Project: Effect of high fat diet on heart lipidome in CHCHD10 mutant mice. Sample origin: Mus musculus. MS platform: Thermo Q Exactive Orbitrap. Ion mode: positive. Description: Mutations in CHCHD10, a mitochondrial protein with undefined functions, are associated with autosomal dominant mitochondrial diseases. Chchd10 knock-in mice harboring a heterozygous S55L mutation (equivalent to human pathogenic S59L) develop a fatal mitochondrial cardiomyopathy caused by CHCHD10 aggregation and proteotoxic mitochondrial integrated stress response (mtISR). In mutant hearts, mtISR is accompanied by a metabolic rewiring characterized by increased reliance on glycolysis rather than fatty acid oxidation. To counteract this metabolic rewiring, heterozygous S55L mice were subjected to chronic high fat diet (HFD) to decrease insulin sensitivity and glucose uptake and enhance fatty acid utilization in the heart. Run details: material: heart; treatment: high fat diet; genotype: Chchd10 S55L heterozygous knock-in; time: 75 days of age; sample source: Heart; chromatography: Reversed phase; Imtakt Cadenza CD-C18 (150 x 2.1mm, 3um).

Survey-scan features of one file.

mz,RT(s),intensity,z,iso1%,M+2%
818.5097,905,1.2e6,1,56,-
692.5207,905,4.1e5,1,43,-
483.4605,905,4.1e5,-,-,-
848.4571,905,4.0e5,-,-,-
940.5463,905,3.8e5,-,-,-
900.4695,905,3.3e5,-,-,-
727.5745,905,2.8e5,-,-,-
721.5845,906,2.1e6,1,43,12
832.4844,906,2.1e6,1,54,18
792.5161,906,2.0e6,1,45,-
464.4457,906,1.6e6,1,47,12
482.4561,906,6.7e5,-,-,-
917.4610,906,3.9e5,1,51,-
520.4118,906,2.6e5,1,55,-
536.1649,906,2.2e5,-,-,-
711.5401,908,3.6e6,1,43,12
366.3725,908,1.2e6,1,29,-
760.5134,908,7.9e5,1,47,-
504.4379,908,7.2e5,1,53,-
743.5662,908,4.4e5,1,40,-
766.5354,908,2.8e5,1,66,-
844.4393,908,2.4e5,-,-,-
834.5265,909,1.2e6,1,64,-
727.5137,909,6.5e5,1,43,-
814.4968,909,5.5e5,1,54,-
643.4538,909,4.4e5,-,-,-
796.5164,909,2.8e5,-,-,-
856.5071,910,3.1e5,-,-,-
638.4984,911,1.2e6,1,41,-
666.5308,911,5.4e5,1,48,-
776.4612,911,2.3e5,-,-,-
824.5765,912,4.3e5,1,53,-
857.5132,912,3.7e5,-,-,-
447.3461,912,2.7e5,-,-,-
738.5061,914,5.1e6,1,46,-
1087.6837,914,3.2e5,-,-,-
659.4272,914,2.5e5,-,-,-
760.4835,915,1.0e6,1,52,-
621.4707,915,2.6e5,-,-,-
746.5125,915,2.4e5,-,-,-
810.6005,916,1.0e6,1,41,-
863.5106,916,6.4e5,-,-,-
827.6027,916,5.6e5,1,24,-
886.5536,916,5.6e5,-,-,-
940.5234,916,4.4e5,-,-,-
371.3152,917,3.7e6,1,27,-
905.5040,917,1.0e6,1,53,-
738.5409,917,8.4e5,1,39,-
841.6240,917,7.2e5,-,-,-
794.0556,917,7.0e5,-,-,-
850.5917,917,5.4e5,-,-,-
844.5823,917,4.1e5,-,-,-
340.3569,917,4.0e5,-,-,-
991.6360,917,4.0e5,-,-,-
782.6273,918,4.2e6,1,53,14
889.5268,918,4.0e6,1,61,21
805.0507,918,2.2e6,-,-,-
872.5355,918,2.0e6,1,58,-
1195.8298,918,1.1e6,2,84,-
866.5227,918,8.4e5,1,58,-
875.5435,918,5.7e5,-,-,-
801.5398,918,4.4e5,2,124,-
937.6770,919,9.7e5,1,54,-
791.5751,919,9.7e5,-,-,-
786.5287,919,7.0e5,1,77,-
718.5381,919,5.1e5,-,-,-
941.5369,919,4.7e5,-,-,-
884.4940,919,4.5e5,-,-,-
820.5639,919,3.1e5,-,-,-
853.5605,921,3.2e6,-,-,-
924.5053,921,4.7e5,-,-,-
664.5142,921,3.4e5,-,-,-
760.5623,921,3.2e5,-,-,-
874.5390,922,1.2e6,-,-,-
569.5408,922,1.0e6,-,-,-
868.5313,922,1.0e6,1,56,-
846.5986,922,7.8e5,-,-,-
1195.3301,922,7.8e5,1,117,-
826.5956,922,7.3e5,-,-,-
862.5080,923,6.9e5,-,-,-
862.5537,923,6.8e5,1,81,-
806.0517,923,5.6e5,-,-,-
991.4856,923,5.2e5,-,-,-
851.5517,923,5.1e5,-,-,-
884.5341,923,5.0e5,-,-,-
1185.3431,923,4.1e5,-,-,-
410.7607,923,3.1e5,-,-,-
640.5858,923,2.8e5,-,-,-
793.5565,924,9.1e5,-,-,-
861.5461,924,7.7e5,-,-,-
902.5263,924,4.8e5,-,-,-
875.6353,924,4.5e5,-,-,-
762.5067,925,3.9e6,1,49,-
840.6224,925,1.1e6,-,-,-
864.5145,925,2.9e5,-,-,-
883.5303,926,7.1e5,-,-,-
688.4893,927,4.2e5,-,-,-
747.5165,929,4.7e6,1,46,-
715.5748,929,1.1e6,1,50,12
838.5340,929,3.4e5,-,-,-
